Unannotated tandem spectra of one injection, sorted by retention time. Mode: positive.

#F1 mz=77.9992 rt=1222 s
[55.9352,9.7]
[72.9378,100.0]

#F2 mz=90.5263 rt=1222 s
[56.9658,16.6]
[57.9357,33.9]
[65.0394,11.1]
[72.0817,7.3]
[72.9380,7.6]
[78.9999,10.0]
[84.9465,4.5]
[87.0048,4.8]
[88.0048,100.0]

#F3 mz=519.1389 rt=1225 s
[73.0474,30.4]
[91.0579,24.5]
[149.0450,40.1]
[167.0555,35.5]
[184.0723,2.2]
[221.0842,5.2]
[223.0639,4.9]
[225.0424,8.5]
[239.0945,7.9]
[281.0513,25.7]
[283.0302,4.3]
[299.0619,100.0]
[344.9353,2.8]
[344.9764,30.4]
[359.0280,8.8]
[415.0356,3.8]

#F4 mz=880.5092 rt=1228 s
[71.0736,4.5]
[81.0704,2.7]
[86.0970,71.7]
[91.0548,3.1]
[146.9820,80.7]
[184.0735,40.0]
[259.0345,6.5]
[313.0802,4.1]
[318.1072,3.7]
[385.1019,2.6]
[395.2190,2.7]
[435.2531,8.5]
[487.2204,4.5]
[531.3073,4.3]
[571.3403,100.0]
[679.4297,3.2]
[695.3348,8.2]
[697.4355,12.0]

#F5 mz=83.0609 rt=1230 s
[53.0031,5.9]
[53.0396,2.9]
[55.0551,100.0]
[55.9351,3.0]
[72.9378,11.5]
[83.0609,28.8]

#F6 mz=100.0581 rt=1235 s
[57.9357,3.4]
[59.0320,100.0]
[59.0500,31.4]
[61.0112,53.6]
[62.9907,4.5]
[75.0267,42.6]
[77.0424,95.7]
[79.0216,13.1]
[82.0738,10.7]
[88.0049,9.8]
[89.0026,8.5]
[93.0372,26.0]
[98.0075,5.9]
[100.0584,11.2]

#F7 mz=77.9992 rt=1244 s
[53.2222,3.4]
[53.8074,3.2]
[55.9351,7.8]
[61.6620,3.8]
[65.9890,3.7]
[67.2680,3.7]
[72.9378,100.0]
[75.4969,4.7]
[76.1651,3.8]

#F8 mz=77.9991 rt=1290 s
[55.9352,5.3]
[56.7384,4.1]
[72.9378,100.0]
[74.6085,4.7]
[75.4969,9.8]
[76.3402,4.1]

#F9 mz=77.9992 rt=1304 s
[52.3264,3.5]
[55.2845,2.9]
[55.9354,8.9]
[72.9379,100.0]
[75.4969,5.3]

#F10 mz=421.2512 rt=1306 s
[61.0212,2.2]
[63.9887,2.4]
[67.0552,2.7]
[70.0743,2.8]
[115.9007,3.1]
[253.0909,3.2]
[335.1677,11.0]
[337.1826,39.9]
[339.1981,51.6]
[355.1931,18.8]
[357.2087,100.0]
[375.2194,30.2]

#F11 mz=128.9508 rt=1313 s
[55.0550,4.3]
[55.9352,19.3]
[59.9309,8.4]
[69.0705,4.1]
[77.0018,25.7]
[85.0075,5.3]
[86.0070,100.0]
[95.0122,8.1]
[111.9689,32.5]
[118.9678,8.3]
[123.0972,3.3]
[128.9511,29.9]

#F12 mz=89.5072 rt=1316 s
[55.9353,10.8]
[65.9928,2.1]
[71.9300,3.9]
[72.9378,48.8]
[74.9983,3.5]
[77.9994,23.6]
[87.0046,100.0]

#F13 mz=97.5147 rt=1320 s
[55.0551,12.7]
[55.9352,15.8]
[56.0502,3.6]
[56.9430,100.0]
[69.0706,3.5]
[72.9378,53.3]
[79.0548,4.3]
[80.0131,2.2]
[86.0067,3.6]
[88.0053,2.2]
[90.9482,14.3]

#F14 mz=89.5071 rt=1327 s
[55.9352,10.7]
[71.9302,4.2]
[72.9378,41.9]
[74.9982,5.2]
[77.9993,20.4]
[87.0046,100.0]

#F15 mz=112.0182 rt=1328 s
[59.9310,2.6]
[70.0658,7.4]
[70.9425,19.7]
[70.9585,3.6]
[79.9973,4.7]
[88.0048,5.5]
[88.9530,8.3]
[89.0025,100.0]
[98.0077,38.4]
[107.0128,2.4]

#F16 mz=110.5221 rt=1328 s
[72.9377,4.1]
[77.9994,31.0]
[87.0046,100.0]
[88.0047,19.3]
[90.9482,4.8]
[96.0098,7.1]
[97.0100,5.4]

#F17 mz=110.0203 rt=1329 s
[72.9377,4.0]
[77.9994,19.4]
[87.0046,100.0]
[90.9482,3.4]
[96.0098,9.5]

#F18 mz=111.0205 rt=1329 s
[55.0551,2.7]
[57.9356,2.7]
[69.0706,5.6]
[77.9994,8.3]
[78.9994,7.8]
[87.0046,24.6]
[88.0048,100.0]
[90.9483,2.1]
[96.0095,2.8]
[97.0100,34.1]

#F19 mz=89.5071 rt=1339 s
[55.9352,9.5]
[71.9300,4.1]
[72.9378,42.5]
[74.9983,3.4]
[77.9994,17.7]
[87.0046,100.0]

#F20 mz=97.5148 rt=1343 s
[55.0550,9.5]
[55.9352,10.9]
[56.9430,100.0]
[70.0129,2.5]
[72.9378,57.7]
[90.9482,15.9]

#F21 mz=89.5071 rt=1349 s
[55.9352,11.5]
[71.9300,5.9]
[72.9377,45.4]
[74.9981,3.7]
[77.9994,31.6]
[87.0046,100.0]

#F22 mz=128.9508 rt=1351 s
[55.9353,14.3]
[59.9307,5.0]
[77.0018,31.4]
[85.0072,3.6]
[86.0070,100.0]
[95.0123,9.1]
[111.9686,29.0]
[112.0416,3.0]
[118.9675,5.8]
[128.9510,22.6]

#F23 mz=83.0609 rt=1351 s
[55.0551,47.7]
[55.9353,11.4]
[72.9378,51.0]
[80.0435,5.4]
[83.0610,100.0]

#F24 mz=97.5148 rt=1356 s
[55.0550,43.5]
[55.9352,10.2]
[56.9430,100.0]
[58.9098,2.8]
[69.0707,4.5]
[72.9378,46.5]
[74.9981,2.9]
[90.9482,12.7]

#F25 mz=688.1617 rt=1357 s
[73.0475,100.0]
[91.0579,90.0]
[149.0450,53.5]
[167.0554,47.1]
[221.0839,14.4]
[223.0637,52.4]
[225.0431,26.9]
[239.0955,13.6]
[281.0507,21.0]
[285.0089,19.7]
[299.0620,77.4]
[344.9766,53.0]
[355.0689,18.5]
[359.0293,32.3]
[400.9847,53.3]
[415.0363,33.8]
[418.9951,90.3]
[460.9524,23.3]

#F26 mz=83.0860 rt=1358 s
[53.0030,6.0]
[54.0478,3.3]
[55.0551,100.0]
[56.0503,4.4]
[72.9378,38.0]
[83.0863,13.9]

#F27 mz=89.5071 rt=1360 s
[55.9352,9.3]
[71.9302,3.7]
[72.9378,53.1]
[74.9985,2.7]
[77.9994,28.1]
[87.0046,100.0]

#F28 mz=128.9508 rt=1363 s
[55.9352,15.8]
[59.9309,8.8]
[70.9588,4.4]
[77.0018,31.5]
[86.0070,100.0]
[95.0121,10.1]
[111.9687,44.5]
[118.9673,4.1]
[127.0172,4.1]
[128.9508,23.3]

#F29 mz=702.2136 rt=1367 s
[73.0474,67.8]
[91.0579,61.6]
[149.0448,18.1]
[167.0556,21.3]
[223.0638,53.3]
[225.0429,20.1]
[268.9779,5.9]
[281.0511,13.3]
[285.0099,82.0]
[297.0827,3.2]
[299.0620,61.1]
[303.0205,3.2]
[339.0379,3.5]
[341.0182,18.8]
[342.9969,5.2]
[355.0701,100.0]
[359.0287,77.6]
[429.0892,5.4]

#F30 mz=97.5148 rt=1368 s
[55.0551,5.4]
[55.9352,13.0]
[56.9430,100.0]
[72.0790,3.5]
[72.9378,47.1]
[86.0069,5.7]
[90.9482,17.4]

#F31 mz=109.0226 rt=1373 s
[65.9931,3.8]
[67.0550,12.0]
[70.9426,2.8]
[74.9983,4.8]
[77.0017,32.0]
[77.9995,11.7]
[79.0258,2.2]
[81.0703,3.8]
[81.0801,2.2]
[86.0070,100.0]
[87.0046,31.2]
[88.9527,2.4]
[95.0122,9.1]

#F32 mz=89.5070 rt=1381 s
[55.9353,7.7]
[61.0420,2.4]
[72.9377,37.1]
[77.9992,16.4]
[87.0046,100.0]

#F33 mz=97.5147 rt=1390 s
[55.0551,68.5]
[55.9353,12.4]
[56.0583,5.8]
[56.9430,100.0]
[72.9378,59.9]
[90.9483,7.8]

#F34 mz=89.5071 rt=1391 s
[55.9352,10.1]
[71.9299,3.6]
[72.0816,4.6]
[72.9377,43.1]
[77.9992,14.7]
[82.8694,2.8]
[87.0047,100.0]

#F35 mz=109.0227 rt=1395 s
[67.0167,3.6]
[67.0549,16.7]
[67.9360,3.7]
[74.9982,9.7]
[77.0019,26.1]
[77.9994,8.3]
[81.0705,4.0]
[86.0070,100.0]
[87.0046,19.1]
[88.9532,6.0]
[95.0122,12.4]

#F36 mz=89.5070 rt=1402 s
[55.9351,9.9]
[71.9302,4.6]
[71.9407,3.6]
[72.0818,3.9]
[72.9378,45.8]
[74.9982,5.5]
[77.9994,30.4]
[87.0046,100.0]

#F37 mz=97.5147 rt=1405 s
[55.9351,5.8]
[56.9430,100.0]
[70.0739,3.8]
[72.9379,43.9]
[90.9481,10.0]

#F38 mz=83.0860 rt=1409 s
[55.0550,100.0]
[72.9379,10.1]
[83.0864,6.6]

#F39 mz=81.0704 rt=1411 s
[53.0030,3.3]
[53.0394,10.4]
[65.0395,4.1]
[79.0548,66.6]
[81.0705,100.0]

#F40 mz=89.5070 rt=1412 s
[55.9352,8.2]
[71.9299,3.6]
[72.0817,3.4]
[72.9379,31.3]
[77.9994,14.4]
[87.0046,100.0]

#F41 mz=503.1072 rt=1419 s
[73.0474,19.2]
[91.0579,20.2]
[149.0450,44.0]
[167.0555,37.8]
[221.0847,4.7]
[239.0949,9.6]
[281.0509,26.0]
[283.0315,3.6]
[299.0618,100.0]
[344.9767,26.1]
[359.0286,7.6]
[415.0345,5.6]

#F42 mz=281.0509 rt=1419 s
[71.9260,11.3]
[168.0272,15.5]
[222.7893,13.0]
[267.0005,30.6]
[281.0514,100.0]

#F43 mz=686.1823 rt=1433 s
[73.0474,38.4]
[91.0579,40.7]
[149.0452,4.4]
[167.0555,4.3]
[207.0319,2.4]
[223.0638,75.7]
[225.0431,40.3]
[227.0216,6.0]
[268.9786,3.1]
[281.0511,23.3]
[285.0098,52.2]
[299.0618,100.0]
[341.0174,8.2]
[355.0700,86.5]
[359.0287,28.1]
[373.0795,2.3]
[429.0881,5.8]

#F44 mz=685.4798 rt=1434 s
[73.0474,33.8]
[91.0578,27.9]
[149.0448,3.9]
[167.0553,4.9]
[223.0638,81.6]
[225.0429,37.5]
[281.0507,24.9]
[285.0099,61.5]
[299.0620,100.0]
[316.3032,3.0]
[341.0165,6.2]
[355.0700,88.0]
[355.7827,3.4]
[359.0290,30.4]
[373.0797,4.5]
[429.0905,9.1]
[564.4855,3.4]
[685.4814,30.1]

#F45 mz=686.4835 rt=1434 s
[73.0475,51.5]
[91.0579,45.6]
[149.0452,5.9]
[167.0558,4.7]
[223.0639,83.7]
[224.0641,7.4]
[225.0431,44.6]
[268.9782,5.1]
[281.0510,24.6]
[285.0097,62.6]
[286.0099,6.0]
[299.0619,100.0]
[300.0626,10.0]
[341.0179,7.4]
[355.0701,90.4]
[356.0702,14.1]
[359.0285,31.0]
[429.0893,6.3]

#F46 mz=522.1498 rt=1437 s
[73.0474,15.9]
[91.0580,14.3]
[149.0451,28.3]
[167.0557,29.7]
[221.0838,5.4]
[239.0951,8.5]
[281.0509,24.5]
[299.0620,100.0]
[344.9766,16.9]
[359.0287,8.7]
[415.0381,8.2]

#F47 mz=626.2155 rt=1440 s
[61.0019,3.4]
[73.0474,61.6]
[91.0580,64.0]
[144.0800,3.8]
[149.0450,8.7]
[167.0554,10.5]
[195.9444,3.8]
[223.0639,61.2]
[225.0436,26.9]
[262.2941,3.7]
[268.9799,5.0]
[281.0512,14.5]
[285.0098,91.0]
[299.0618,71.3]
[299.0932,6.9]
[341.0184,12.5]
[355.0700,100.0]
[359.0280,49.1]

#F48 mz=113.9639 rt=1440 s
[63.9955,7.7]
[68.9615,9.9]
[72.9379,100.0]
[73.0474,34.3]
[79.0550,9.9]
[90.9482,40.1]
[91.0579,26.7]

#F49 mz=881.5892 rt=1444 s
[160.0860,6.2]
[257.0785,13.3]
[272.1027,13.2]
[285.1812,4.6]
[297.1838,4.9]
[327.1934,4.7]
[357.1678,7.6]
[409.1986,74.2]
[425.2297,8.8]
[451.2457,5.6]
[463.2482,4.7]
[477.2615,100.0]
[545.3237,60.0]
[559.3344,5.2]
[561.3210,4.9]
[695.4351,5.3]
[713.4349,5.2]
[781.5005,7.0]

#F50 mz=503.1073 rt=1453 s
[73.0475,32.9]
[91.0579,30.9]
[149.0451,52.0]
[167.0555,47.3]
[221.0849,6.9]
[239.0952,10.9]
[281.0510,23.2]
[283.0298,3.1]
[299.0618,100.0]
[324.9887,2.0]
[344.9765,36.8]
[359.0279,10.6]
[415.0379,6.0]

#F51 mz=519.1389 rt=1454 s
[73.0475,24.8]
[91.0579,23.8]
[149.0450,40.3]
[167.0555,34.4]
[221.0847,4.9]
[223.0643,4.0]
[225.0432,7.3]
[239.0950,9.2]
[281.0511,21.2]
[283.0309,4.4]
[299.0618,100.0]
[326.9643,3.2]
[344.9766,29.6]
[359.0287,9.5]
[415.0383,3.3]

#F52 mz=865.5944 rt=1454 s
[184.0739,10.4]
[218.0568,8.9]
[257.0781,27.6]
[272.1033,13.7]
[357.1689,9.6]
[409.1965,53.5]
[425.2315,16.8]
[449.3402,10.3]
[477.2625,100.0]
[545.3254,45.8]
[559.3391,14.5]
[613.3847,11.7]
[629.3821,18.9]
[697.4413,19.6]
[765.5085,18.6]
[833.5716,12.5]
[847.5831,18.6]
[865.5944,41.4]

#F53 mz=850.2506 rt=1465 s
[73.0474,55.8]
[86.0970,4.2]
[91.0579,49.4]
[146.9818,8.6]
[149.0451,15.2]
[167.0555,14.3]
[223.0637,23.1]
[225.0432,12.9]
[239.0951,7.5]
[268.9796,4.1]
[281.0515,13.6]
[285.0096,70.7]
[299.0617,50.7]
[341.0175,12.4]
[344.9769,5.5]
[355.0699,100.0]
[359.0284,64.3]
[429.0881,5.0]

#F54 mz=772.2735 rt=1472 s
[73.0473,20.9]
[91.0578,18.6]
[149.0450,38.6]
[167.0556,47.5]
[184.0737,19.9]
[221.0846,57.1]
[225.0431,86.0]
[227.0218,9.0]
[239.0951,100.0]
[281.0509,10.4]
[285.0094,5.2]
[295.1035,9.6]
[299.0617,52.6]
[313.1134,3.3]
[355.0699,6.3]
[369.1223,2.7]

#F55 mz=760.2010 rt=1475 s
[73.0474,47.0]
[91.0579,49.0]
[149.0452,7.0]
[167.0556,9.7]
[184.0734,28.2]
[223.0640,65.5]
[225.0431,35.2]
[239.0948,3.7]
[268.9792,4.7]
[281.0515,18.8]
[285.0097,67.9]
[299.0619,100.0]
[341.0184,6.6]
[344.9767,4.5]
[355.0702,91.7]
[359.0287,50.7]
[373.0809,4.1]
[429.0884,6.2]

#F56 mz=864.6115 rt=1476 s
[86.0974,4.5]
[159.9432,3.1]
[184.0750,5.1]
[196.9345,3.0]
[207.9160,3.1]
[244.0965,12.9]
[284.2807,2.8]
[302.0990,3.4]
[303.1100,9.0]
[341.1375,11.8]
[342.1422,6.2]
[371.1743,4.2]
[559.3059,4.3]
[560.3087,4.5]
[756.5724,6.0]
[832.5829,9.7]
[846.5896,3.9]
[864.6111,100.0]

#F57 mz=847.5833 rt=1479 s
[86.0971,10.9]
[136.8570,3.9]
[138.9305,4.2]
[139.9089,4.5]
[146.9818,31.6]
[158.1133,5.3]
[578.0872,6.1]
[612.3154,5.0]
[651.8741,6.1]
[847.5844,100.0]

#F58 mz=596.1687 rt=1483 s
[73.0474,63.0]
[91.0579,54.1]
[149.0452,15.9]
[167.0556,33.4]
[221.0839,22.3]
[225.0438,7.4]
[239.0951,52.1]
[268.9797,6.3]
[274.7757,4.9]
[281.0517,14.4]
[285.0098,85.8]
[299.0621,51.8]
[344.9772,9.5]
[355.0707,100.0]
[400.9830,10.7]
[415.0362,8.9]
[418.9942,19.1]
[494.2315,5.4]

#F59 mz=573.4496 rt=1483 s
[56.9292,5.6]
[132.9399,5.6]
[227.0436,6.5]
[250.2538,14.6]
[251.2564,14.9]
[573.4524,100.0]

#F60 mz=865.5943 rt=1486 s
[231.0632,20.9]
[243.0627,48.0]
[257.0787,11.9]
[325.1416,37.0]
[341.1358,37.5]
[393.2029,12.6]
[407.2182,11.6]
[419.2200,10.4]
[423.2170,19.7]
[425.1918,50.6]
[441.2244,17.5]
[493.2557,100.0]
[529.2922,11.6]
[561.3193,58.8]
[629.3813,20.4]
[657.5218,9.7]
[833.5752,12.4]
[865.6016,38.5]

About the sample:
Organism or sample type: Caenorhabditis elegans
MS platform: Q Exactive HF
Preparation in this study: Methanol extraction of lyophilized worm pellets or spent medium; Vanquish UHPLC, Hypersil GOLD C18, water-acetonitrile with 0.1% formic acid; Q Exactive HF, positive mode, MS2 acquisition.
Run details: genotype: glo-1 null mutant; material: worm body (endo-metabolome); method: MS2 acquisition: top5
Project: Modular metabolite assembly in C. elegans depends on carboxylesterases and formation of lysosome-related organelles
